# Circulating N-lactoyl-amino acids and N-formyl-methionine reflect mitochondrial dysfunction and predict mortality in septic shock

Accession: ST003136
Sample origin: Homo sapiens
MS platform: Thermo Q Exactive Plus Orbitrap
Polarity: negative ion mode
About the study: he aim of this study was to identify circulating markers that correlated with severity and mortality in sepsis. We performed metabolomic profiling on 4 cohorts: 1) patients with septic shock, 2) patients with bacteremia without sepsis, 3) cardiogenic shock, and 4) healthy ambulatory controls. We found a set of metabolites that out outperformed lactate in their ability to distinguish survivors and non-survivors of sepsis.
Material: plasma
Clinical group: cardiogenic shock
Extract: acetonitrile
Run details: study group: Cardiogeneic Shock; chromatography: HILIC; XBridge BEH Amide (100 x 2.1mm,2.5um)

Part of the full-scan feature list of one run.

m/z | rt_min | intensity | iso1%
124.006 | 5.92 | 2.1e5 | -
126.006 | 5.92 | 2.0e5 | -
537.017 | 5.94 | 7.1e5 | -
305.203 | 5.94 | 4.1e5 | -
223.132 | 5.94 | 3.8e5 | -
318.069 | 5.94 | 3.5e5 | -
123.026 | 5.94 | 1.3e5 | -
176.044 | 5.96 | 2.1e5 | -
879.546 | 5.96 | 1.7e5 | -
278.986 | 5.96 | 1.6e5 | -
432.048 | 5.98 | 7.2e5 | -
141.029 | 5.98 | 6.6e5 | -
268.042 | 5.98 | 5.6e5 | -
350.045 | 5.98 | 4.7e5 | -
258.047 | 5.98 | 3.6e5 | -
514.051 | 5.98 | 3.5e5 | -
596.054 | 5.98 | 1.9e5 | -
126.017 | 5.98 | 1.6e5 | -
101.011 | 5.98 | 1.4e5 | -
293.034 | 5.98 | 1.3e5 | -
109.041 | 5.98 | 1.2e5 | -
517.061 | 6.00 | 6.9e5 | -
599.065 | 6.00 | 4.1e5 | -
211.031 | 6.00 | 3.2e5 | -
681.067 | 6.00 | 2.6e5 | -
172.033 | 6.00 | 2.4e5 | -
616.997 | 6.00 | 2.0e5 | -
73.002 | 6.00 | 1.5e5 | -
295.052 | 6.02 | 4.2e5 | -
377.055 | 6.02 | 3.6e5 | -
71.164 | 6.02 | 9.8e4 | -
459.059 | 6.04 | 2.6e5 | -
193.035 | 6.06 | 7.1e5 | -
237.049 | 6.06 | 6.6e5 | -
319.052 | 6.06 | 3.5e5 | -
275.039 | 6.06 | 3.3e5 | -
118.051 | 6.06 | 8.9e4 | -
113.036 | 6.08 | 2.0e5 | -
168.028 | 6.09 | 4.3e5 | -
307.115 | 6.09 | 2.8e5 | -
174.037 | 6.09 | 2.0e5 | -
239.077 | 6.09 | 1.6e5 | -
129.056 | 6.09 | 1.3e5 | -
389.118 | 6.09 | 1.2e5 | -
338.095 | 6.11 | 6.2e5 | -
449.109 | 6.11 | 6.1e5 | -
455.129 | 6.11 | 5.1e5 | -
250.031 | 6.11 | 4.3e5 | -
332.034 | 6.11 | 2.4e5 | -
250.081 | 6.11 | 2.4e5 | -
228.049 | 6.11 | 2.2e5 | -
502.101 | 6.11 | 2.2e5 | -
166.994 | 6.11 | 1.7e5 | -
130.088 | 6.11 | 1.2e5 | -
141.028 | 6.13 | 8.3e5 | -
420.098 | 6.13 | 3.9e5 | -
168.078 | 6.13 | 3.3e5 | -
183.014 | 6.13 | 2.9e5 | -
141.128 | 6.13 | 2.1e5 | -
143.035 | 6.13 | 1.6e5 | -
82.003 | 6.15 | 7.7e5 | -
264.016 | 6.15 | 7.5e5 | -
532.983 | 6.15 | 7.1e5 | -
141.000 | 6.15 | 7.0e5 | -
619.020 | 6.15 | 4.6e5 | -
688.973 | 6.15 | 3.8e5 | -
141.049 | 6.15 | 1.7e5 | -
412.992 | 6.15 | 1.6e5 | -
91.030 | 6.15 | 1.4e5 | -
586.974 | 6.17 | 8.1e5 | -
142.996 | 6.17 | 7.8e5 | -
450.980 | 6.17 | 5.1e5 | -
729.975 | 6.17 | 3.8e5 | -
770.976 | 6.17 | 3.5e5 | -
545.973 | 6.17 | 3.0e5 | -
845.465 | 6.17 | 2.7e5 | 71
701.022 | 6.17 | 2.3e5 | -
141.137 | 6.17 | 1.5e5 | -
123.956 | 6.17 | 1.2e5 | -
223.011 | 6.19 | 7.2e5 | -
778.992 | 6.19 | 6.6e5 | -
832.983 | 6.19 | 6.1e5 | 53
669.480 | 6.19 | 5.3e5 | -
657.499 | 6.19 | 5.2e5 | -
594.990 | 6.19 | 4.3e5 | -
106.986 | 6.19 | 3.5e5 | -
390.034 | 6.19 | 3.3e5 | -
856.943 | 6.19 | 3.0e5 | -
108.007 | 6.19 | 2.8e5 | -
636.494 | 6.19 | 2.3e5 | -
140.009 | 6.19 | 2.1e5 | -
815.943 | 6.19 | 2.0e5 | -
354.017 | 6.19 | 1.9e5 | -
774.941 | 6.19 | 1.6e5 | -
512.986 | 6.19 | 1.5e5 | -
91.226 | 6.19 | 1.2e5 | -
210.000 | 6.19 | 1.0e5 | -
680.958 | 6.21 | 8.2e5 | -
533.992 | 6.21 | 5.1e5 | -
534.017 | 6.21 | 4.9e5 | -
222.911 | 6.21 | 4.5e5 | -
860.995 | 6.21 | 4.2e5 | -
710.481 | 6.21 | 4.0e5 | -
79.451 | 6.21 | 3.8e5 | -
780.503 | 6.21 | 3.6e5 | 48
792.484 | 6.21 | 3.5e5 | -
920.045 | 6.21 | 3.4e5 | -
955.987 | 6.21 | 3.3e5 | -
553.988 | 6.21 | 3.2e5 | -
292.011 | 6.21 | 3.0e5 | -
676.993 | 6.21 | 3.0e5 | -
575.496 | 6.21 | 2.9e5 | -
606.971 | 6.21 | 2.8e5 | -
96.759 | 6.21 | 2.7e5 | -
821.504 | 6.21 | 2.7e5 | -
763.463 | 6.21 | 2.6e5 | 101
331.000 | 6.21 | 2.3e5 | -
809.524 | 6.21 | 2.3e5 | -
903.508 | 6.21 | 2.1e5 | -
642.982 | 6.21 | 2.1e5 | -
328.000 | 6.21 | 1.9e5 | -
700.954 | 6.21 | 1.8e5 | -
70.339 | 6.21 | 1.6e5 | -
70.451 | 6.21 | 1.3e5 | -
84.991 | 6.21 | 1.1e5 | -
70.340 | 6.23 | 7.9e5 | -
635.991 | 6.23 | 7.5e5 | -
647.972 | 6.23 | 6.9e5 | -
803.961 | 6.23 | 6.5e5 | -
862.002 | 6.23 | 6.1e5 | -
739.502 | 6.23 | 5.8e5 | -
809.022 | 6.23 | 5.4e5 | -
768.020 | 6.23 | 5.3e5 | -
721.959 | 6.23 | 5.2e5 | -
368.977 | 6.23 | 5.0e5 | -
616.497 | 6.23 | 5.0e5 | 63
81.991 | 6.23 | 4.4e5 | -
222.908 | 6.23 | 4.2e5 | -
944.005 | 6.23 | 4.1e5 | -
76.257 | 6.23 | 3.9e5 | -
897.947 | 6.23 | 3.8e5 | -
873.985 | 6.23 | 3.8e5 | -
966.959 | 6.23 | 3.1e5 | -
387.274 | 6.23 | 3.1e5 | -
914.985 | 6.23 | 3.0e5 | -
616.020 | 6.23 | 2.6e5 | -
838.043 | 6.23 | 2.6e5 | -
73.002 | 6.23 | 2.5e5 | -
802.953 | 6.23 | 2.4e5 | -
565.969 | 6.23 | 2.4e5 | -
504.971 | 6.23 | 2.2e5 | -
891.025 | 6.23 | 2.2e5 | -
587.476 | 6.23 | 2.0e5 | -
553.014 | 6.23 | 2.0e5 | -
265.017 | 6.23 | 1.9e5 | -
722.461 | 6.23 | 1.9e5 | -
396.972 | 6.23 | 1.8e5 | -
468.693 | 6.23 | 1.8e5 | -
88.563 | 6.23 | 1.0e5 | -
82.003 | 6.25 | 7.9e5 | -
305.204 | 6.25 | 4.3e5 | -
884.956 | 6.25 | 2.7e5 | -
804.464 | 6.25 | 2.7e5 | -
673.028 | 6.25 | 2.6e5 | -
938.947 | 6.25 | 2.5e5 | -
387.284 | 6.25 | 2.5e5 | -
560.978 | 6.25 | 1.5e5 | -
329.987 | 6.27 | 1.6e5 | -
413.170 | 6.29 | 6.9e5 | -
598.955 | 6.29 | 3.8e5 | -
663.047 | 6.31 | 8.6e5 | 37
401.130 | 6.31 | 7.4e5 | -
113.024 | 6.31 | 7.2e5 | -
71.014 | 6.31 | 5.5e5 | -
125.024 | 6.31 | 5.5e5 | -
341.109 | 6.31 | 5.3e5 | -
262.104 | 6.31 | 4.6e5 | -
687.009 | 6.31 | 3.4e5 | -
621.036 | 6.31 | 3.3e5 | -
143.035 | 6.31 | 3.0e5 | -
128.035 | 6.31 | 2.7e5 | -
261.059 | 6.31 | 2.4e5 | -
90.019 | 6.31 | 2.3e5 | -
113.036 | 6.31 | 2.0e5 | -
703.039 | 6.31 | 1.9e5 | -
123.048 | 6.31 | 1.8e5 | -
123.026 | 6.31 | 1.4e5 | -
102.064 | 6.31 | 1.0e5 | -
693.059 | 6.32 | 5.5e5 | 59
117.019 | 6.32 | 4.4e5 | -
160.061 | 6.32 | 3.8e5 | -
539.033 | 6.32 | 2.3e5 | -
395.056 | 6.32 | 2.2e5 | -
131.035 | 6.32 | 2.0e5 | -
733.051 | 6.32 | 1.8e5 | -
164.978 | 6.32 | 1.8e5 | -
605.005 | 6.32 | 1.7e5 | -
158.939 | 6.32 | 1.7e5 | -
293.176 | 6.32 | 1.5e5 | -
242.052 | 6.32 | 1.5e5 | -
